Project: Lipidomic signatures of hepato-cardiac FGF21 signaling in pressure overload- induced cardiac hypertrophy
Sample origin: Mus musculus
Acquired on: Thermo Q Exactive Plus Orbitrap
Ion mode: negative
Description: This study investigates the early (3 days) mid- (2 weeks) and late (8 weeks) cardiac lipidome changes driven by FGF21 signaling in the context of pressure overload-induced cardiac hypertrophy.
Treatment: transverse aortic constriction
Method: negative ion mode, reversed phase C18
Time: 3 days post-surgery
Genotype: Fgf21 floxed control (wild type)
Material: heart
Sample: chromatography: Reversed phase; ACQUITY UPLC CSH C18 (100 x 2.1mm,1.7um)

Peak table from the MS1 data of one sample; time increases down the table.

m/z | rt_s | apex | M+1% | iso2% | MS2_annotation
774.5461 | 508 | 1.5e6 | 54 | 16 |
832.5514 | 508 | 9.2e5 | 48 | - |
798.5454 | 508 | 7.3e5 | 63 | 26 | C47H78NO7P [M-H]-
878.5927 | 513 | 1.8e8 | 54 | 17 |
871.4453 | 513 | 3.3e5 | 48 | - |
819.5600 | 513 | 3.9e5 | - | - |
822.4398 | 513 | 3.8e5 | 56 | 25 |
722.5141 | 514 | 3.7e7 | 46 | 10 | C41H74NO7P [M-H]-
775.5978 | 514 | 5.7e6 | 46 | 12 | SM 36:1;O2, C41H83N2O6P [M+HCOO]-
818.5719 | 514 | 1.3e6 | 56 | 15 | C47H82NO8P [M-H]-
788.5815 | 515 | 6.4e5 | - | - |
790.5399 | 519 | 5.0e6 | 47 | 13 |
748.5297 | 519 | 2.0e7 | 46 | - | C43H76NO7P [M-H]-
752.5240 | 519 | 1.8e6 | 44 | 13 |
905.6118 | 519 | 5.4e5 | 34 | - |
848.4547 | 521 | 4.0e5 | 61 | 24 |
750.5359 | 521 | 2.3e6 | 18 | - |
904.6086 | 521 | 9.7e5 | - | - |
760.5295 | 522 | 1.2e6 | 53 | - |
766.5401 | 522 | 6.7e5 | 52 | - |
778.5617 | 525 | 4.1e7 | 45 | 11 |
897.4587 | 525 | 3.5e5 | 66 | 25 |
814.5981 | 527 | 4.1e5 | 52 | 12 |
186.1026 | 532 | 4.9e5 | - | - |
774.5457 | 534 | 4.3e6 | - | - | C45H78NO7P [M-H]-
775.5490 | 536 | 2.2e6 | 23 | 6 |
838.5614 | 536 | 3.7e5 | 52 | - |
801.6146 | 539 | 3.8e6 | 47 | - | SM 38:2;O2, C43H85N2O6P [M+HCOO]-
699.5173 | 539 | 2.0e6 | 24 | 4 |
698.5140 | 541 | 4.8e6 | - | - | C39H74NO7P [M-H]-
744.5567 | 541 | 5.0e5 | 50 | - |
159.9744 | 541 | 4.4e5 | - | - |
804.5776 | 542 | 7.6e7 | 47 | 13 |
818.5715 | 543 | 3.8e5 | 72 | 18 | C47H82NO8P [M-H]-
918.5550 | 543 | 3.2e5 | 56 | 27 |
728.5247 | 544 | 4.5e5 | 37 | 15 | C40H76NO8P [M-H]-
953.5067 | 544 | 4.1e5 | - | - |
582.5111 | 545 | 4.8e6 | 37 | 9 |
750.5456 | 546 | 9.3e5 | 55 | 15 |
760.5298 | 547 | 6.0e6 | 47 | 11 | C44H76NO7P [M-H]-
696.4885 | 547 | 3.8e5 | 55 | - |
724.5298 | 553 | 1.1e6 | 52 | 14 | C41H76NO7P [M-H]-
854.5925 | 556 | 4.3e7 | 53 | 15 | PC 38:4, C46H84NO8P [M+HCOO]-
766.5405 | 556 | 5.7e5 | - | - |
857.6019 | 557 | 1.3e6 | - | - |
888.4723 | 559 | 4.3e5 | - | - |
893.4715 | 561 | 3.5e5 | - | - |
891.4685 | 562 | 4.8e6 | - | - |
890.4654 | 563 | 8.2e6 | - | - |
789.5500 | 563 | 9.5e5 | - | - |
790.5406 | 564 | 3.4e8 | 50 | 13 | PE 40:6, C45H78NO8P [M-H]-
892.4707 | 564 | 1.4e6 | - | - |
788.5464 | 566 | 2.2e6 | - | - |
816.5559 | 567 | 4.5e6 | 55 | 17 |
200.8581 | 567 | 3.4e5 | - | - |
880.6086 | 568 | 6.8e6 | 56 | 16 |
775.5510 | 571 | 3.0e6 | 47 | 13 | PG 36:1, C42H81O10P [M-H]-
690.5090 | 571 | 8.5e5 | 42 | - | PE 32:0, C37H74NO8P [M-H]-
608.5270 | 571 | 1.3e6 | 38 | 10 |
774.5459 | 571 | 4.1e5 | - | - |
939.4707 | 572 | 6.1e5 | 59 | - |
748.5299 | 576 | 2.2e6 | 47 | - | C43H76NO7P [M-H]-
777.6142 | 576 | 5.2e5 | 52 | 13 | SM 36:0;O2, C41H85N2O6P [M+HCOO]-
862.5980 | 581 | 2.9e6 | 51 | 14 | C48H84NO7P [M+HCOO]-
724.5300 | 581 | 6.5e5 | 44 | 7 |
830.5937 | 583 | 4.1e7 | 49 | 14 | PC 36:2, C44H84NO8P [M+HCOO]-
718.5312 | 584 | 4.2e5 | - | - |
979.5231 | 584 | 3.5e5 | 63 | 25 |
857.6124 | 587 | 5.8e5 | 34 | 8 |
716.5251 | 588 | 4.4e6 | 42 | - | PE 34:1, C39H76NO8P [M-H]-
736.5302 | 593 | 6.2e5 | 42 | 13 | C42H76NO7P [M-H]-
915.4700 | 596 | 8.1e5 | 56 | 19 |
159.9744 | 597 | 4.0e5 | - | - |
892.6088 | 598 | 1.6e6 | 59 | 18 | PC 41:6, C49H86NO8P [M+HCOO]-
789.6137 | 600 | 9.6e5 | 54 | - | SM 37:1;O2, C42H85N2O6P [M+HCOO]-
766.5408 | 604 | 1.1e8 | 48 | 13 |
801.5658 | 604 | 3.4e5 | 46 | - |
866.4657 | 604 | 6.4e6 | 55 | 18 |
584.5267 | 606 | 4.5e5 | 46 | - |
892.4821 | 609 | 4.9e5 | 61 | 23 |
792.5566 | 610 | 1.1e7 | 47 | 12 |
762.5672 | 610 | 3.7e5 | - | - |
941.4854 | 612 | 3.5e5 | 47 | 17 |
792.5763 | 614 | 5.8e5 | 43 | 11 |
804.5566 | 616 | 7.5e5 | 52 | 16 | PE 41:6, C46H80NO8P [M-H]-
258.9009 | 617 | 4.3e5 | - | - |
864.6142 | 618 | 1.5e6 | 53 | 15 | C49H87NO9P-
200.8581 | 619 | 1.3e6 | - | - |
342.8560 | 620 | 3.8e5 | - | - |
818.5930 | 621 | 1.2e6 | 50 | - |
906.6251 | 621 | 8.6e5 | 56 | 18 | PC 42:6, C50H88NO8P [M+HCOO]-
788.5827 | 622 | 2.1e6 | 46 | 12 |
891.4697 | 625 | 4.0e5 | 56 | - |
880.6087 | 626 | 3.9e6 | 51 | - |
159.9744 | 628 | 4.6e5 | - | - |
882.6151 | 629 | 6.1e5 | 25 | - |
742.5410 | 629 | 1.7e7 | 44 | 11 |
842.4655 | 629 | 1.3e6 | 50 | 16 |
815.6298 | 629 | 6.3e5 | 49 | 15 | SM 39:2;O2, C44H87N2O6P [M+HCOO]-
765.5864 | 630 | 3.9e5 | - | - |
856.6084 | 632 | 2.7e6 | 49 | 13 | PC 38:3, C46H86NO8P [M+HCOO]-
764.5828 | 632 | 8.1e5 | - | - |
874.4707 | 634 | 1.0e7 | 61 | 18 |
750.5452 | 634 | 2.9e6 | 50 | 12 |
774.5458 | 634 | 1.1e8 | 50 | 13 |
159.9744 | 634 | 5.5e5 | - | - |
768.5579 | 634 | 5.1e5 | 53 | - |
596.5267 | 636 | 1.8e6 | 43 | 11 |
877.4777 | 636 | 6.1e5 | - | - |
872.4766 | 636 | 5.3e5 | 49 | - |
710.5044 | 636 | 3.2e5 | 57 | - |
780.5548 | 638 | 4.6e5 | 54 | 22 |
800.5611 | 640 | 2.8e6 | 53 | 15 | C47H80NO7P [M-H]-
923.4750 | 640 | 1.0e6 | 55 | 19 |
581.5272 | 640 | 3.7e5 | - | - |
922.4767 | 640 | 3.2e5 | - | - |
804.5567 | 644 | 5.0e6 | 49 | 13 | PE 41:6, C46H80NO8P [M-H]-
790.5986 | 650 | 2.3e6 | - | - |
868.6094 | 651 | 6.3e5 | 60 | 16 | PC 39:4, C47H86NO8P [M+HCOO]-
791.6019 | 652 | 1.1e6 | - | - |
258.9011 | 658 | 1.2e6 | - | - |
199.8504 | 659 | 4.3e5 | - | - |
674.5145 | 659 | 4.1e5 | - | - |
215.8455 | 660 | 4.7e5 | - | - |
752.5618 | 665 | 4.9e5 | 51 | 13 |
258.9011 | 665 | 1.3e6 | - | - |
200.8581 | 666 | 3.5e6 | - | - |
198.8637 | 666 | 3.7e5 | - | - |
776.5620 | 667 | 3.7e6 | 49 | 12 | C45H80NO7P [M-H]-
201.8583 | 668 | 8.2e5 | - | - |
840.6139 | 668 | 3.6e5 | 51 | 17 | C46H86NO7P [M+HCOO]-
941.4855 | 674 | 5.4e5 | 52 | 18 |
792.5569 | 675 | 1.5e7 | 49 | 13 | PE 40:5, C45H80NO8P [M-H]-
700.5301 | 675 | 3.6e6 | 40 | 9 | C39H76NO7P [M-H]-
768.5564 | 678 | 3.4e6 | 44 | 12 | PE 38:3, C43H80NO8P [M-H]-
258.9010 | 681 | 1.1e6 | - | - |
844.6088 | 681 | 5.6e5 | - | - | PC 37:2, C45H86NO8P [M+HCOO]-
753.5546 | 686 | 3.9e5 | - | - |
750.5459 | 687 | 1.7e7 | 48 | 11 | C43H78NO7P [M-H]-
882.6246 | 688 | 1.5e6 | 55 | 16 |
899.4749 | 688 | 8.0e5 | 50 | 18 |
850.4709 | 688 | 7.9e5 | 55 | 17 |
159.9745 | 691 | 5.3e5 | 10 | - |
856.6089 | 691 | 3.2e5 | 54 | - | C46H86NO8P [M+HCOO]-
906.6248 | 692 | 9.8e5 | 58 | 18 | PC 42:6, C50H88NO8P [M+HCOO]-
829.6454 | 693 | 6.0e5 | 53 | 15 | SM 40:2;O2, C45H89N2O6P [M+HCOO]-
803.6303 | 693 | 1.7e7 | 47 | 12 | SM 38:1;O2, C43H87N2O6P [M+HCOO]-
876.4869 | 693 | 4.0e5 | 60 | - |
780.5561 | 694 | 1.5e6 | 46 | 12 |
925.4906 | 695 | 4.1e5 | 48 | 19 |
776.5616 | 695 | 7.2e6 | 48 | 12 | C45H80NO7P [M-H]-
816.6137 | 700 | 4.2e5 | - | - |
806.5936 | 707 | 9.2e6 | 45 | 13 |
341.8581 | 707 | 3.6e5 | - | - |
342.8558 | 708 | 4.7e5 | - | - |
855.6609 | 720 | 4.2e6 | 51 | 15 |
726.5458 | 721 | 5.2e6 | 43 | 10 | C41H78NO7P [M-H]-
752.5611 | 722 | 7.6e5 | 47 | - |
832.6092 | 726 | 2.1e7 | 50 | 14 |
829.6460 | 726 | 5.5e6 | 54 | 14 |
789.5649 | 729 | 4.4e5 | 30 | - |
778.5772 | 730 | 6.0e5 | 53 | 15 | C45H82NO7P [M-H]-
788.5614 | 731 | 8.5e5 | - | - |
627.5327 | 736 | 3.6e5 | 37 | - |
794.5722 | 737 | 3.4e6 | 47 | 12 | PE 40:4, C45H82NO8P [M-H]-
610.5424 | 737 | 2.7e6 | 40 | 8 |
724.5203 | 737 | 9.8e5 | 51 | 14 |
818.5724 | 742 | 1.7e6 | 53 | 14 | PE 42:6, C47H82NO8P [M-H]-
212.9102 | 751 | 3.4e5 | - | - |
258.9010 | 752 | 8.9e5 | - | - |
728.5617 | 756 | 5.7e5 | - | - |
858.6247 | 757 | 1.7e6 | - | - | PC 38:2, C46H88NO8P [M+HCOO]-
718.5409 | 758 | 1.5e6 | 42 | - | PE 34:0, C39H78NO8P [M-H]-
859.6280 | 759 | 8.4e5 | 29 | 6 |
258.9010 | 764 | 1.1e6 | - | - |
776.5616 | 765 | 1.0e6 | 48 | 12 | C45H80NO7P [M-H]-
199.8503 | 766 | 7.0e5 | - | - |
215.8454 | 766 | 5.1e5 | - | - |
401.8815 | 766 | 3.5e5 | - | - |
287.9041 | 766 | 3.5e5 | 20 | - |
198.8637 | 768 | 4.1e5 | - | - |
258.9010 | 769 | 1.2e6 | 3 | - |
200.8581 | 770 | 3.8e6 | - | - |
636.5585 | 770 | 2.6e6 | 44 | - |
201.8582 | 770 | 8.6e5 | 6 | - |
750.5355 | 770 | 8.1e5 | 50 | 17 |
258.9010 | 772 | 1.2e6 | 3 | 6 |
752.5609 | 775 | 4.9e5 | - | - |
805.6458 | 777 | 4.5e5 | - | - |
186.1027 | 779 | 5.8e5 | - | - |
893.4858 | 779 | 4.4e5 | 55 | 18 |
744.5569 | 780 | 1.6e7 | 44 | 11 |
844.4815 | 781 | 3.4e5 | 52 | 17 |
1381.8584 | 783 | 4.7e5 | 72 | 32 |
764.5612 | 784 | 4.5e5 | 48 | 14 |
843.6608 | 785 | 2.0e6 | - | - | SM 41:2;O2, C46H91N2O6P [M+HCOO]-
750.5344 | 785 | 4.1e5 | 69 | - |
794.5720 | 786 | 3.1e6 | 48 | - | PE 40:4, C45H82NO8P [M-H]-
636.5582 | 786 | 1.6e6 | 42 | 7 |
820.5876 | 786 | 9.3e5 | 58 | 15 | PE 42:5, C47H84NO8P [M-H]-
852.6582 | 786 | 4.8e5 | 74 | - |
817.6459 | 787 | 1.8e7 | 48 | 13 |
875.6874 | 787 | 1.2e6 | 47 | 14 |
688.5895 | 787 | 9.3e5 | 48 | - |
857.6768 | 787 | 5.5e5 | 58 | 14 | SM 42:2;O2, C47H93N2O6P [M+HCOO]-
770.5719 | 788 | 4.1e6 | 46 | 12 |
849.6715 | 788 | 5.6e5 | 50 | - |
1185.7369 | 789 | 6.9e5 | 71 | 32 |
612.5578 | 789 | 4.8e5 | 36 | - |
825.6054 | 791 | 1.1e6 | 65 | 17 |
820.6090 | 791 | 5.2e5 | 43 | 11 | C43H86NO8P [M+HCOO]-
918.6611 | 791 | 5.2e5 | 54 | 18 |
892.6454 | 791 | 5.5e5 | 62 | 17 |
796.5885 | 791 | 4.8e5 | 48 | 12 |
740.5610 | 792 | 4.0e5 | 30 | - |
846.6238 | 793 | 1.5e6 | 51 | 14 | PC 37:1, C45H88NO8P [M+HCOO]-
723.5361 | 793 | 5.3e5 | 50 | 14 |
802.5772 | 794 | 7.4e7 | 53 | 15 |
778.5770 | 794 | 9.4e6 | 51 | 12 |
828.5925 | 794 | 5.4e6 | 55 | 15 |
902.5023 | 794 | 3.2e6 | 58 | 19 |
609.5581 | 794 | 2.7e6 | 37 | 9 |
951.5061 | 794 | 7.1e5 | 57 | 22 |
878.5013 | 794 | 3.8e5 | 48 | - |
950.5075 | 794 | 3.4e5 | - | - |
843.6607 | 795 | 6.9e6 | 51 | 15 |
581.5272 | 795 | 7.7e5 | 38 | 9 |
624.5580 | 796 | 4.8e6 | 42 | 9 |
738.5358 | 796 | 8.5e5 | 52 | 15 |
650.5737 | 796 | 7.2e5 | - | - |
641.5482 | 796 | 4.7e5 | 46 | - |
884.6405 | 796 | 3.5e5 | 54 | 20 |
792.6140 | 798 | 1.6e6 | 39 | 13 |
656.5848 | 798 | 7.7e5 | 42 | - |
770.5604 | 798 | 3.4e5 | 57 | - |
702.5458 | 800 | 3.3e6 | 43 | 10 | C39H77NO7P-
200.8581 | 800 | 1.1e6 | - | - |
258.9010 | 800 | 3.7e5 | - | - |
780.5927 | 801 | 1.8e6 | 53 | 13 |
818.6299 | 801 | 1.2e6 | 54 | 16 |
758.5718 | 801 | 5.5e5 | 51 | 16 | PE 37:1, C42H82NO8P [M-H]-
814.6428 | 802 | 3.5e5 | 48 | - |
764.5515 | 803 | 1.3e6 | 49 | - |
667.5643 | 803 | 5.8e5 | 40 | - |
872.6849 | 803 | 3.4e5 | 57 | - |
728.5616 | 804 | 7.7e6 | 46 | 10 |
650.5742 | 804 | 4.9e6 | 45 | 9 |
846.6686 | 804 | 5.2e5 | 36 | - |
868.6450 | 804 | 3.7e5 | 47 | - |
819.6610 | 804 | 3.2e5 | 56 | - |
796.5873 | 804 | 3.7e5 | 44 | - | C45H84NO8P [M-H]-
1006.6063 | 805 | 4.4e5 | 57 | - |
847.6480 | 805 | 4.0e5 | - | - |
934.6556 | 805 | 3.8e5 | 53 | - |
857.6762 | 806 | 6.3e7 | 55 | 15 |
778.5768 | 806 | 1.2e7 | 48 | - |
797.6454 | 806 | 7.5e5 | 31 | - |
822.6035 | 806 | 5.6e5 | 54 | - | PE 42:4, C47H86NO8P [M-H]-
971.6533 | 806 | 4.8e5 | 65 | 26 |
797.6575 | 806 | 4.1e5 | 75 | - |
878.5018 | 806 | 3.5e5 | 71 | - |
804.5926 | 807 | 4.9e6 | 53 | 14 | C47H84NO7P [M-H]-
159.9744 | 807 | 7.5e5 | - | - |
848.6505 | 807 | 5.0e5 | 67 | - |
831.6612 | 809 | 9.7e7 | 51 | 13 |
771.6424 | 809 | 9.1e5 | 41 | 18 |
945.6381 | 809 | 7.3e5 | 58 | 19 |
980.5903 | 809 | 6.0e5 | 55 | 18 |
821.6322 | 809 | 5.3e5 | 42 | - |
772.6334 | 809 | 5.2e5 | 32 | - |
899.6478 | 809 | 4.4e5 | 45 | - |
771.6291 | 810 | 6.0e5 | - | - |
979.5923 | 810 | 3.4e5 | - | - |
834.6244 | 811 | 1.9e6 | 50 | 13 |
730.5771 | 811 | 1.5e6 | 50 | 13 |
860.6397 | 812 | 4.3e6 | 48 | 14 |
1187.7526 | 812 | 3.3e5 | 79 | 28 |
780.5927 | 812 | 2.6e6 | 49 | 13 | C45H83NO7P-
754.5768 | 813 | 5.0e6 | 46 | 11 |
806.6088 | 814 | 5.2e5 | 57 | 13 |
872.6183 | 814 | 3.8e5 | 57 | - | C51H88NO8P [M-H]-
769.6237 | 814 | 3.3e5 | 46 | - |
846.6027 | 815 | 1.0e6 | 44 | 15 |
860.6847 | 815 | 4.2e5 | - | - |
844.6086 | 815 | 3.9e5 | - | - | PS 40:1, C46H88NO10P [M-H]-
638.5742 | 817 | 3.2e7 | 43 | 9 |
752.5513 | 817 | 3.9e6 | 55 | 15 |
655.5641 | 817 | 2.6e6 | 39 | 9 |
628.5452 | 817 | 1.1e6 | 41 | 33 |
706.5614 | 817 | 9.2e5 | 42 | - |
746.5720 | 819 | 1.9e6 | 43 | 10 |
756.5926 | 819 | 1.2e6 | 45 | - | C43H84NO7P [M-H]-
772.5875 | 820 | 4.7e6 | 45 | 12 | PE 38:1, C43H84NO8P [M-H]-
854.6742 | 820 | 3.4e6 | 53 | 17 |
968.6515 | 820 | 1.3e6 | 75 | - |
200.8581 | 820 | 8.4e5 | - | - |
871.6644 | 820 | 5.9e5 | - | - |
942.6359 | 820 | 1.3e6 | 62 | - |
845.6484 | 820 | 6.5e5 | - | - |
690.6054 | 822 | 1.7e7 | 47 | 11 |
828.6588 | 822 | 4.3e6 | 50 | 14 |
804.5821 | 822 | 2.7e6 | 61 | 16 |
707.5953 | 822 | 1.3e6 | 46 | - |
798.6032 | 822 | 9.5e5 | 53 | 12 | PE 40:2, C45H86NO8P [M-H]-
680.5763 | 822 | 4.9e5 | - | - |
912.6717 | 822 | 4.2e5 | 45 | - | C51H95NO10P-
758.5938 | 822 | 4.0e5 | 44 | - |
818.6297 | 822 | 3.5e5 | - | - |
664.5901 | 823 | 4.1e7 | 48 | 11 |
681.5797 | 823 | 3.0e6 | 40 | 10 |
860.6966 | 823 | 1.2e6 | 30 | - |
732.5773 | 823 | 8.5e5 | 46 | - |
848.6190 | 823 | 7.3e5 | 57 | 15 | PE 44:5, C49H88NO8P [M-H]-
1383.8740 | 823 | 6.8e5 | 77 | 28 |
656.5571 | 823 | 3.7e5 | - | - |
778.5671 | 824 | 5.4e6 | 57 | 17 |
833.6773 | 824 | 3.2e6 | 53 | 14 |
654.5611 | 824 | 1.3e6 | - | - |
886.6559 | 824 | 5.8e5 | 54 | - |
822.6036 | 825 | 1.3e6 | 54 | - | PE 42:4, C47H86NO8P [M-H]-
871.6926 | 826 | 9.2e5 | 53 | 17 | SM 43:2;O2, C48H95N2O6P [M+HCOO]-
845.6768 | 828 | 2.8e7 | 52 | 14 |
994.6070 | 828 | 4.3e5 | 61 | 31 |
835.6483 | 828 | 3.8e5 | 49 | 33 |
824.6187 | 828 | 3.7e5 | 59 | 22 |
877.7031 | 828 | 3.7e5 | 56 | 22 |
913.6637 | 828 | 3.5e5 | 42 | - |
862.6666 | 828 | 3.2e5 | 48 | 21 |
959.6542 | 829 | 5.5e5 | 56 | 24 |
637.5900 | 830 | 6.2e5 | 40 | 8 |
856.6236 | 830 | 4.9e5 | 72 | 25 |
640.5896 | 831 | 7.3e5 | 40 | - |
806.6086 | 832 | 8.6e5 | 52 | - |
830.6091 | 832 | 8.1e5 | 56 | - |
710.6318 | 834 | 4.8e5 | 43 | - |
824.6087 | 834 | 3.7e5 | - | - |
678.6053 | 836 | 1.0e6 | 43 | - |
652.5902 | 837 | 8.1e6 | 45 | 10 |
766.5673 | 837 | 2.0e6 | 51 | 14 |
669.5802 | 837 | 8.7e5 | 40 | - |
642.5609 | 837 | 3.8e5 | 38 | - |
730.5773 | 838 | 1.1e6 | 41 | 10 |
684.6160 | 838 | 7.6e5 | 40 | 10 |
798.5930 | 838 | 4.2e5 | 55 | 16 |
820.6456 | 838 | 3.7e5 | 51 | 16 |
640.5897 | 838 | 3.2e5 | - | - |
756.5927 | 839 | 2.0e6 | 45 | 11 |
842.6744 | 839 | 1.7e6 | 54 | 15 |
956.6519 | 839 | 1.1e6 | 57 | 21 |
704.6212 | 840 | 4.9e5 | 43 | - |
874.7006 | 840 | 4.1e5 | 59 | - |
200.8581 | 841 | 2.0e6 | - | - |
846.6607 | 841 | 3.6e5 | 48 | 17 |
258.9010 | 841 | 6.4e5 | - | - |
201.8583 | 841 | 4.2e5 | - | - |
678.6056 | 842 | 1.4e7 | 45 | 10 |
792.5831 | 842 | 2.8e6 | 58 | 16 |
695.5956 | 842 | 1.3e6 | 45 | 10 |
668.5768 | 842 | 4.9e5 | - | - |
847.6918 | 843 | 5.7e5 | 54 | 18 |
885.7082 | 844 | 3.4e5 | 56 | 25 | SM 44:2;O2, C49H97N2O6P [M+HCOO]-
758.6084 | 845 | 7.9e5 | 50 | - |
859.6924 | 846 | 3.3e7 | 53 | 15 | SM 42:1;O2, C47H95N2O6P [M+HCOO]-
973.6700 | 846 | 6.1e5 | 65 | 24 |
1008.6226 | 846 | 5.1e5 | 60 | 24 |
799.6608 | 846 | 4.3e5 | 48 | - |
927.6802 | 846 | 3.9e5 | 63 | - |
876.6826 | 846 | 3.6e5 | - | - |
849.6642 | 847 | 4.0e5 | 60 | 29 |
749.5887 | 848 | 8.7e5 | 53 | 16 |
874.6340 | 849 | 7.1e5 | 65 | 16 | PE 46:6, C51H90NO8P [M-H]-
888.6716 | 850 | 4.2e5 | 57 | - | C48H94NO8P [M+HCOO]-
692.6211 | 852 | 2.1e7 | 46 | 11 |
806.5986 | 852 | 3.6e6 | 57 | 17 |
709.6110 | 852 | 1.8e6 | 47 | 11 |
682.5920 | 852 | 9.4e5 | - | - |
760.6084 | 852 | 4.7e5 | 48 | - |
698.6314 | 853 | 4.0e5 | 45 | - | C42H84NO6-
158.9743 | 854 | 6.5e6 | 3 | 1 |
683.5953 | 854 | 3.4e6 | 45 | 8 |
159.9745 | 854 | 7.5e5 | 9 | - |
826.6347 | 854 | 7.1e5 | 51 | 15 | PE 42:2, C47H90NO8P [M-H]-
720.5254 | 854 | 4.0e5 | - | - |
620.6012 | 854 | 4.0e5 | - | - |
156.9799 | 854 | 3.2e5 | - | - |
666.6057 | 855 | 4.8e7 | 45 | 10 |
780.5827 | 855 | 6.0e6 | 53 | 17 |
656.5767 | 855 | 2.0e6 | 41 | 22 |
734.5927 | 855 | 6.6e5 | 53 | - |
620.5907 | 855 | 3.4e5 | - | - |
856.6897 | 856 | 4.3e6 | 53 | 14 | C49H94NO10-
873.6798 | 856 | 5.4e5 | 47 | - |
846.6607 | 856 | 4.2e5 | 51 | 31 |
970.6673 | 857 | 1.3e6 | 71 | 27 |
800.6189 | 857 | 1.0e6 | 51 | 13 | PE 40:1, C45H88NO8P [M-H]-
850.6346 | 858 | 1.2e6 | 51 | 13 | PE 44:4, C49H90NO8P [M-H]-
692.6215 | 860 | 1.7e7 | 47 | 11 |
806.5989 | 860 | 3.4e6 | 61 | 18 |
709.6114 | 860 | 1.6e6 | 48 | 11 |
682.5923 | 860 | 7.3e5 | - | - |
